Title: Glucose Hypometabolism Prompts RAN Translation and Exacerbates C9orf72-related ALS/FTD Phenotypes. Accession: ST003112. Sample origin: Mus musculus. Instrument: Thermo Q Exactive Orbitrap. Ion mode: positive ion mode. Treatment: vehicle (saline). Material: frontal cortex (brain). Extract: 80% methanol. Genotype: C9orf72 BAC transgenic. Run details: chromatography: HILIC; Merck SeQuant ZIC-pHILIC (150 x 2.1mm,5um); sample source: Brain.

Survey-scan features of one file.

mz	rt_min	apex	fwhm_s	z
270.147	11.68	4.3e4	10	-
235.912	11.68	3.7e4	8	-
135.055	11.68	3.5e4	6	-
248.031	11.68	3.5e4	14	-
584.099	11.68	3.3e4	6	-
372.044	11.70	3.5e5	12	-
260.052	11.70	2.5e5	11	-
513.063	11.70	2.4e5	8	-
455.058	11.70	2.1e5	11	-
654.082	11.70	1.0e5	7	-
443.081	11.70	9.8e4	14	-
167.081	11.70	7.6e4	372	-
114.127	11.70	7.3e4	366	-
596.076	11.70	6.4e4	10	-
97.076	11.70	4.8e4	355	-
252.072	11.72	2.5e5	11	-
274.068	11.72	2.2e5	12	-
228.232	11.72	5.4e4	362	-
240.002	11.72	5.4e4	7	-
133.049	11.72	5.1e4	10	-
112.112	11.72	5.0e4	368	-
535.045	11.72	4.1e4	10	-
153.077	11.72	2.8e4	17	-
284.052	11.74	1.8e5	13	-
394.026	11.74	9.5e4	16	-
380.111	11.74	9.2e4	11	-
278.080	11.74	8.7e4	12	-
174.076	11.74	8.7e4	23	-
198.168	11.74	6.4e4	376	-
259.113	11.74	5.9e4	23	-
239.095	11.74	5.2e4	8	-
364.063	11.74	4.8e4	14	-
477.040	11.74	4.4e4	10	-
181.037	11.74	4.4e4	12	-
333.139	11.74	4.3e4	8	-
186.034	11.74	4.3e4	29	-
97.039	11.74	3.8e4	355	-
303.066	11.74	3.5e4	12	-
163.139	11.74	3.4e4	33	-
202.070	11.76	4.1e5	11	1
